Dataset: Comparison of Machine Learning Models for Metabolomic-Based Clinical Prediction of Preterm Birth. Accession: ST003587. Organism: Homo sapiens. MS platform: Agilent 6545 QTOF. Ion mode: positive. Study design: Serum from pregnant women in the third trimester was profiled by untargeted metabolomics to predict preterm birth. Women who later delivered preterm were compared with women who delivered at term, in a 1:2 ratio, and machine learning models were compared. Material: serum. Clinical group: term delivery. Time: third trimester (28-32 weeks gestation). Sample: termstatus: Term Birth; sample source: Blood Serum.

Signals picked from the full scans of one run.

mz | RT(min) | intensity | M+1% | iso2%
267.156 | 5.73 | 9.2e2 | - | -
312.216 | 5.74 | 1.1e3 | - | -
232.093 | 5.75 | 1.5e3 | - | -
491.158 | 5.75 | 7.8e2 | - | -
280.164 | 5.75 | 7.5e2 | - | -
489.161 | 5.76 | 1.2e3 | - | -
299.145 | 5.77 | 8.6e2 | - | -
224.126 | 5.77 | 8.3e2 | - | -
379.147 | 5.77 | 6.6e2 | - | -
253.140 | 5.77 | 2.9e3 | 14 | -
463.250 | 5.77 | 1.8e3 | - | -
245.174 | 5.77 | 8.6e2 | - | -
397.145 | 5.78 | 2.7e3 | 17 | -
369.150 | 5.78 | 9.8e2 | - | -
183.078 | 5.78 | 4.5e3 | 7 | -
355.125 | 5.78 | 2.2e3 | 26 | -
361.201 | 5.78 | 1.5e3 | - | -
310.200 | 5.78 | 1.0e3 | 27 | -
301.117 | 5.78 | 8.3e2 | - | -
699.411 | 5.78 | 7.5e2 | - | -
309.225 | 5.78 | 6.7e2 | - | -
98.984 | 5.79 | 2.0e3 | - | -
246.094 | 5.80 | 6.0e2 | - | -
210.112 | 5.80 | 4.0e3 | - | -
343.135 | 5.80 | 2.8e3 | 16 | -
301.161 | 5.80 | 9.9e2 | - | -
309.129 | 5.81 | 1.1e3 | - | -
238.141 | 5.81 | 1.6e3 | - | -
257.099 | 5.81 | 7.6e2 | - | -
169.086 | 5.81 | 6.9e2 | - | -
200.127 | 5.82 | 1.7e3 | - | -
300.215 | 5.82 | 1.1e3 | - | -
359.008 | 5.82 | 9.1e2 | - | -
383.213 | 5.83 | 1.0e3 | 35 | -
327.176 | 5.83 | 6.8e2 | - | -
269.099 | 5.84 | 1.8e3 | - | -
206.115 | 5.84 | 7.6e2 | - | -
251.088 | 5.84 | 1.8e3 | - | -
225.109 | 5.84 | 1.2e3 | - | -
360.056 | 5.84 | 6.2e2 | - | -
172.028 | 5.85 | 3.0e3 | - | -
235.092 | 5.85 | 2.1e3 | - | -
281.097 | 5.85 | 1.6e3 | - | -
136.056 | 5.85 | 1.3e3 | - | -
202.112 | 5.85 | 1.2e3 | 40 | -
297.170 | 5.85 | 9.0e2 | 45 | -
112.990 | 5.85 | 8.3e2 | - | -
223.048 | 5.85 | 7.5e2 | - | -
337.093 | 5.85 | 7.3e2 | - | -
482.189 | 5.86 | 4.2e3 | 16 | -
205.083 | 5.86 | 3.7e3 | 14 | -
191.128 | 5.86 | 2.6e3 | - | -
434.158 | 5.86 | 2.5e3 | 26 | -
247.085 | 5.86 | 2.1e3 | - | -
405.205 | 5.86 | 1.7e3 | - | -
218.087 | 5.86 | 1.4e3 | - | -
155.038 | 5.86 | 1.1e3 | - | -
212.097 | 5.86 | 1.1e3 | - | -
229.076 | 5.86 | 9.4e2 | - | -
307.154 | 5.86 | 9.4e2 | - | -
263.124 | 5.86 | 7.6e2 | - | -
297.061 | 5.86 | 7.5e2 | - | -
321.122 | 5.86 | 7.4e2 | - | -
419.194 | 5.86 | 7.2e2 | - | -
292.069 | 5.86 | 4.1e3 | 10 | -
99.080 | 5.86 | 3.7e3 | - | -
188.000 | 5.86 | 2.0e3 | - | -
161.064 | 5.86 | 1.7e3 | - | -
237.109 | 5.86 | 1.6e3 | 25 | -
425.211 | 5.86 | 9.5e2 | - | -
343.066 | 5.86 | 8.8e2 | - | -
219.098 | 5.86 | 8.6e2 | - | -
71.086 | 5.87 | 1.6e3 | - | -
156.067 | 5.87 | 8.6e2 | - | -
290.044 | 5.87 | 8.0e2 | - | -
377.046 | 5.87 | 6.2e2 | - | -
273.109 | 5.87 | 6.0e2 | - | -
203.066 | 5.87 | 2.0e3 | 16 | -
295.114 | 5.87 | 1.8e3 | 15 | -
289.146 | 5.87 | 7.3e2 | - | -
582.352 | 5.88 | 1.2e3 | - | -
507.275 | 5.88 | 1.5e3 | 26 | -
194.088 | 5.88 | 9.3e2 | - | -
141.091 | 5.88 | 6.0e2 | - | -
241.104 | 5.89 | 4.1e3 | 10 | -
375.234 | 5.89 | 4.0e3 | - | -
241.140 | 5.89 | 6.4e2 | - | -
86.517 | 5.89 | 6.0e2 | - | -
119.541 | 5.89 | 6.3e2 | - | -
263.129 | 5.89 | 5.9e2 | - | -
259.151 | 5.90 | 1.1e3 | - | -
329.192 | 5.90 | 1.1e3 | - | -
283.151 | 5.91 | 1.4e3 | - | -
376.237 | 5.91 | 8.0e2 | - | -
305.135 | 5.91 | 6.6e2 | - | -
214.075 | 5.91 | 6.6e2 | - | -
105.051 | 5.92 | 1.5e3 | - | -
179.598 | 5.92 | 8.3e2 | - | -
363.271 | 5.92 | 1.0e3 | - | -
299.145 | 5.92 | 8.0e2 | - | -
156.138 | 5.93 | 4.0e3 | 10 | -
405.227 | 5.93 | 9.4e2 | 47 | -
355.125 | 5.93 | 1.9e3 | 19 | -
301.117 | 5.93 | 6.8e2 | - | -
551.301 | 5.94 | 1.3e3 | - | -
626.378 | 5.94 | 9.2e2 | - | -
285.166 | 5.96 | 2.5e3 | 15 | -
149.060 | 5.96 | 2.2e3 | - | -
625.375 | 5.96 | 3.7e3 | - | -
464.189 | 5.96 | 1.7e3 | - | -
279.156 | 5.96 | 1.6e3 | - | -
105.033 | 5.96 | 8.0e2 | - | -
427.239 | 5.97 | 8.0e2 | - | -
152.016 | 5.98 | 2.0e3 | - | -
293.134 | 5.98 | 1.1e3 | - | -
327.176 | 5.98 | 8.7e2 | - | -
139.111 | 5.98 | 1.1e3 | - | -
209.078 | 5.99 | 1.0e3 | - | -
326.192 | 5.99 | 6.0e2 | - | -
195.098 | 6.00 | 2.0e3 | - | -
262.141 | 6.01 | 7.3e2 | - | -
243.156 | 6.02 | 1.6e3 | - | -
144.138 | 6.02 | 1.3e3 | - | -
595.327 | 6.02 | 1.1e3 | 27 | -
346.195 | 6.03 | 1.7e3 | 33 | -
283.114 | 6.03 | 1.5e3 | - | -
318.130 | 6.03 | 6.6e2 | - | -
295.150 | 6.04 | 1.7e3 | 20 | -
257.135 | 6.04 | 6.3e2 | - | -
669.401 | 6.04 | 1.9e3 | 30 | -
239.028 | 6.04 | 7.1e2 | - | -
149.023 | 6.05 | 2.2e3 | - | -
217.047 | 6.05 | 7.1e2 | - | -
271.150 | 6.05 | 2.1e3 | - | -
181.122 | 6.07 | 1.3e3 | - | -
389.213 | 6.07 | 6.0e2 | - | -
341.156 | 6.08 | 6.6e2 | - | -
223.093 | 6.08 | 1.0e3 | - | -
111.080 | 6.08 | 9.7e2 | - | -
639.354 | 6.08 | 7.7e2 | - | -
235.130 | 6.09 | 2.0e3 | - | -
368.208 | 6.09 | 1.9e3 | 39 | -
143.054 | 6.09 | 1.1e3 | - | -
713.427 | 6.09 | 1.0e3 | 33 | -
247.153 | 6.10 | 2.1e3 | - | -
261.108 | 6.10 | 1.2e3 | - | -
313.161 | 6.10 | 1.0e3 | - | -
291.118 | 6.10 | 2.1e3 | - | -
163.567 | 6.11 | 2.0e3 | 17 | -
317.192 | 6.11 | 1.9e3 | - | -
251.125 | 6.11 | 1.4e3 | - | -
337.124 | 6.12 | 3.0e3 | - | -
236.126 | 6.12 | 1.1e3 | - | -
172.133 | 6.13 | 1.7e3 | - | -
253.140 | 6.14 | 1.6e3 | - | -
178.086 | 6.14 | 1.3e3 | - | -
287.146 | 6.14 | 1.1e3 | - | -
192.099 | 6.14 | 8.0e2 | - | -
255.120 | 6.14 | 2.6e3 | - | -
271.149 | 6.14 | 1.8e3 | - | -
231.060 | 6.14 | 7.5e2 | - | -
757.452 | 6.14 | 6.4e2 | - | -
390.221 | 6.15 | 1.8e3 | 37 | -
185.116 | 6.15 | 7.7e2 | - | -
295.114 | 6.16 | 9.3e2 | - | -
141.554 | 6.17 | 9.5e2 | - | -
287.181 | 6.17 | 1.1e3 | - | -
433.239 | 6.17 | 7.8e2 | - | -
164.107 | 6.17 | 6.1e2 | - | -
301.161 | 6.18 | 1.0e3 | - | -
339.176 | 6.18 | 8.8e2 | - | -
293.134 | 6.19 | 1.7e3 | 17 | -
285.096 | 6.19 | 1.1e3 | - | -
412.234 | 6.19 | 1.5e3 | - | -
227.059 | 6.19 | 6.5e2 | - | -
347.159 | 6.20 | 1.5e3 | - | -
208.094 | 6.20 | 1.3e3 | - | -
303.119 | 6.20 | 4.2e3 | 15 | -
211.094 | 6.20 | 2.4e3 | - | -
125.096 | 6.20 | 8.7e2 | - | -
171.101 | 6.20 | 6.1e2 | - | -
477.265 | 6.21 | 9.7e2 | 26 | -
134.546 | 6.21 | 9.2e2 | - | -
233.076 | 6.21 | 9.1e2 | - | -
318.130 | 6.21 | 7.8e2 | - | -
375.197 | 6.21 | 6.3e2 | - | -
412.736 | 6.21 | 6.2e2 | - | -
312.178 | 6.23 | 6.5e2 | - | -
233.114 | 6.24 | 2.5e3 | 17 | -
361.218 | 6.24 | 1.1e3 | - | -
302.231 | 6.25 | 2.6e3 | 21 | -
434.247 | 6.25 | 1.2e3 | 45 | -
236.128 | 6.25 | 1.2e3 | - | -
209.078 | 6.25 | 8.0e2 | - | -
221.114 | 6.26 | 4.6e3 | 12 | -
237.109 | 6.26 | 2.5e3 | 15 | -
305.134 | 6.26 | 1.2e3 | - | -
180.047 | 6.28 | 1.1e3 | - | -
231.098 | 6.28 | 1.0e3 | - | -
205.131 | 6.28 | 6.3e2 | - | -
205.083 | 6.30 | 1.7e3 | - | -
521.291 | 6.30 | 1.4e3 | - | -
456.260 | 6.30 | 9.5e2 | 56 | -
355.171 | 6.31 | 8.3e2 | - | -
303.119 | 6.32 | 3.1e3 | 13 | -
105.033 | 6.32 | 8.6e2 | - | -
289.101 | 6.32 | 8.5e2 | - | -
169.086 | 6.32 | 7.8e2 | - | -
255.120 | 6.33 | 4.1e3 | 13 | -
227.126 | 6.33 | 1.2e3 | - | -
303.083 | 6.34 | 4.7e3 | 13 | -
223.094 | 6.34 | 1.8e3 | - | -
242.175 | 6.34 | 1.8e3 | 15 | -
235.130 | 6.34 | 1.5e3 | - | -
640.394 | 6.34 | 1.2e3 | - | -
285.167 | 6.34 | 9.4e2 | - | -
478.273 | 6.34 | 8.2e2 | 40 | -
179.104 | 6.34 | 7.2e2 | - | -
247.093 | 6.34 | 8.3e2 | - | -
261.109 | 6.35 | 4.0e3 | 13 | -
341.156 | 6.35 | 2.2e3 | 14 | -
499.249 | 6.35 | 2.2e3 | 22 | -
326.981 | 6.35 | 7.6e2 | - | -
323.145 | 6.35 | 6.6e2 | - | -
353.704 | 6.35 | 6.6e2 | - | -
127.112 | 6.35 | 6.3e2 | - | -
683.417 | 6.36 | 2.7e3 | 34 | -
363.215 | 6.36 | 1.4e3 | - | -
353.203 | 6.37 | 1.9e3 | - | -
500.286 | 6.37 | 6.0e2 | - | -
208.075 | 6.37 | 2.5e3 | 27 | -
399.176 | 6.37 | 1.7e3 | 22 | -
565.317 | 6.38 | 1.2e3 | - | -
252.156 | 6.39 | 2.1e3 | 17 | -
222.146 | 6.39 | 3.5e3 | - | -
209.115 | 6.39 | 3.0e3 | 13 | -
299.145 | 6.39 | 6.8e2 | - | -
279.156 | 6.40 | 1.6e3 | 17 | -
130.065 | 6.40 | 8.9e2 | - | -
235.094 | 6.40 | 2.9e3 | 10 | -
190.086 | 6.40 | 1.2e3 | - | -
727.442 | 6.41 | 1.3e3 | - | -
375.216 | 6.42 | 2.4e3 | 40 | -
285.130 | 6.42 | 1.3e3 | - | -
609.343 | 6.42 | 1.1e3 | 27 | -
279.119 | 6.42 | 7.9e2 | - | -
364.223 | 6.42 | 6.3e2 | - | -
202.082 | 6.43 | 8.3e2 | - | -
252.122 | 6.44 | 1.7e3 | - | -
155.038 | 6.44 | 7.3e2 | - | -
196.064 | 6.44 | 6.5e2 | - | -
134.096 | 6.44 | 2.9e3 | - | -
192.107 | 6.45 | 1.2e3 | - | -
342.106 | 6.45 | 1.1e3 | - | -
653.369 | 6.45 | 9.2e2 | - | -
243.156 | 6.46 | 4.4e3 | 12 | -
389.249 | 6.46 | 3.4e3 | 18 | -
329.156 | 6.46 | 7.6e2 | - | -
771.468 | 6.46 | 7.1e2 | 43 | -
105.033 | 6.46 | 6.1e2 | - | -
122.096 | 6.46 | 1.4e3 | - | -
195.098 | 6.46 | 9.1e2 | - | -
397.229 | 6.47 | 2.7e3 | 37 | -
249.109 | 6.47 | 1.6e3 | - | -
151.111 | 6.47 | 6.3e2 | - | -
309.130 | 6.48 | 2.8e3 | 14 | -
341.192 | 6.48 | 1.0e3 | - | -
265.103 | 6.48 | 6.3e2 | - | -
246.242 | 6.49 | 3.2e3 | 16 | -
340.208 | 6.49 | 1.6e3 | - | -
268.224 | 6.49 | 6.3e2 | - | -
433.275 | 6.50 | 1.9e3 | - | -
419.242 | 6.51 | 2.4e3 | 39 | -
241.104 | 6.51 | 6.7e2 | - | -
238.177 | 6.52 | 2.4e3 | - | -
214.143 | 6.52 | 9.3e2 | - | -
477.301 | 6.53 | 3.8e3 | - | -
339.176 | 6.53 | 1.7e3 | 19 | -
382.205 | 6.54 | 7.6e2 | - | -
219.174 | 6.55 | 1.3e3 | - | -
478.305 | 6.55 | 7.4e2 | - | -
441.255 | 6.55 | 2.0e3 | 41 | -
287.182 | 6.56 | 2.6e3 | 13 | -
463.769 | 6.56 | 7.5e2 | - | -
219.097 | 6.56 | 6.9e2 | - | -
178.099 | 6.57 | 1.8e3 | - | -
235.093 | 6.57 | 1.1e3 | - | -
237.145 | 6.58 | 3.0e3 | - | -
463.268 | 6.58 | 1.8e3 | 20 | -
121.089 | 6.59 | 3.8e3 | - | -
253.141 | 6.59 | 1.7e3 | - | -
216.099 | 6.59 | 1.5e3 | - | -
205.121 | 6.60 | 8.5e2 | - | -
404.219 | 6.60 | 7.9e2 | - | -
277.176 | 6.60 | 6.1e2 | - | -
267.119 | 6.60 | 2.1e3 | 12 | -
122.096 | 6.60 | 1.8e3 | - | -
263.124 | 6.60 | 1.6e3 | - | -
485.281 | 6.61 | 1.2e3 | 52 | -
370.258 | 6.61 | 8.5e2 | - | -
261.169 | 6.62 | 1.7e3 | - | -
170.575 | 6.62 | 1.2e3 | - | -
243.158 | 6.63 | 1.9e3 | - | -
305.134 | 6.63 | 1.5e3 | - | -
426.231 | 6.63 | 7.2e2 | - | -
171.138 | 6.63 | 1.1e3 | - | -
331.208 | 6.64 | 3.6e3 | 13 | -
214.143 | 6.65 | 1.2e3 | - | -
352.171 | 6.65 | 2.8e3 | 18 | -
507.294 | 6.65 | 9.0e2 | - | -
529.307 | 6.66 | 6.6e2 | 58 | -
285.130 | 6.67 | 1.0e3 | - | -
241.176 | 6.68 | 1.2e3 | - | -
257.135 | 6.69 | 9.5e2 | - | -
61.007 | 6.69 | 8.1e2 | - | -
311.145 | 6.70 | 9.2e2 | - | -
183.101 | 6.70 | 1.7e3 | - | -
170.154 | 6.71 | 4.1e3 | 10 | -
313.161 | 6.71 | 1.6e3 | - | -
285.166 | 6.71 | 1.1e3 | - | -
331.150 | 6.71 | 8.6e2 | - | -
653.406 | 6.72 | 4.7e3 | - | -
375.234 | 6.72 | 2.7e3 | - | -
697.432 | 6.73 | 2.7e3 | 30 | -
360.210 | 6.73 | 2.2e3 | - | -
271.114 | 6.73 | 1.7e3 | - | -
654.409 | 6.73 | 1.4e3 | - | -
223.130 | 6.73 | 6.3e2 | - | -
295.150 | 6.75 | 4.0e3 | 12 | -
360.712 | 6.75 | 8.9e2 | - | -
208.133 | 6.76 | 1.7e3 | - | -
301.161 | 6.76 | 1.3e3 | - | -
382.725 | 6.76 | 1.3e3 | - | -
238.142 | 6.76 | 6.4e2 | - | -
269.171 | 6.77 | 1.0e3 | - | -
297.130 | 6.77 | 4.0e3 | - | -
741.458 | 6.77 | 1.5e3 | - | -
406.218 | 6.77 | 1.4e3 | 22 | -
247.130 | 6.77 | 6.5e2 | - | -
382.223 | 6.78 | 3.1e3 | 13 | -
261.109 | 6.78 | 2.2e3 | - | -
227.126 | 6.78 | 8.8e2 | - | -
237.145 | 6.79 | 2.2e3 | - | -
334.236 | 6.79 | 8.5e2 | - | -
158.153 | 6.79 | 8.0e2 | - | -
404.237 | 6.80 | 3.4e3 | 38 | -
237.109 | 6.80 | 2.8e3 | - | -
423.197 | 6.80 | 1.9e3 | 21 | -
419.259 | 6.80 | 1.7e3 | 20 | -
579.333 | 6.80 | 7.1e2 | - | -
112.059 | 6.80 | 7.1e2 | - | -
393.245 | 6.80 | 6.1e2 | 43 | -
123.080 | 6.81 | 1.1e3 | - | -
329.191 | 6.81 | 9.1e2 | - | -
785.484 | 6.81 | 8.9e2 | 37 | -
323.182 | 6.82 | 9.4e2 | - | -
623.359 | 6.82 | 7.8e2 | - | -
267.119 | 6.82 | 2.6e3 | 13 | -
399.197 | 6.82 | 8.3e2 | - | -
426.250 | 6.83 | 3.2e3 | 42 | -
126.548 | 6.83 | 1.4e3 | - | -
231.098 | 6.83 | 1.2e3 | - | -
217.081 | 6.83 | 1.1e3 | - | -
277.104 | 6.83 | 1.1e3 | - | -
213.111 | 6.83 | 7.2e2 | - | -
210.146 | 6.84 | 7.6e2 | - | -
235.093 | 6.84 | 6.2e2 | - | -
415.259 | 6.84 | 6.1e2 | - | -
292.189 | 6.84 | 1.3e3 | - | -
345.187 | 6.84 | 9.6e2 | - | -
211.595 | 6.84 | 8.3e2 | 38 | -
155.106 | 6.84 | 8.1e2 | - | -
234.110 | 6.84 | 7.2e2 | - | -
425.213 | 6.84 | 6.2e2 | - | -
370.257 | 6.85 | 8.9e2 | - | -
271.189 | 6.86 | 6.7e2 | - | -
448.263 | 6.86 | 2.9e3 | 44 | -
277.140 | 6.86 | 1.5e3 | - | -
463.285 | 6.86 | 8.9e2 | - | -
423.772 | 6.86 | 7.5e2 | 38 | -
205.120 | 6.86 | 6.8e2 | - | -
407.203 | 6.87 | 6.2e2 | - | -
219.174 | 6.87 | 1.1e3 | - | -
470.276 | 6.88 | 2.4e3 | 54 | -
667.385 | 6.88 | 7.1e2 | - | -
515.244 | 6.88 | 6.4e2 | - | -
327.176 | 6.88 | 2.8e3 | 14 | -
263.161 | 6.89 | 1.6e3 | - | -
337.124 | 6.89 | 1.1e3 | - | -
264.157 | 6.90 | 1.7e3 | - | -
389.213 | 6.90 | 1.4e3 | 27 | -
369.141 | 6.90 | 1.4e3 | - | -
492.289 | 6.91 | 1.8e3 | 47 | -
514.803 | 6.91 | 8.0e2 | - | -
325.161 | 6.91 | 6.9e2 | - | -
301.197 | 6.92 | 1.3e3 | - | -
230.174 | 6.92 | 9.4e2 | - | -
195.137 | 6.92 | 2.1e3 | 13 | -
355.171 | 6.92 | 6.8e2 | - | -
295.069 | 6.92 | 6.6e2 | - | -
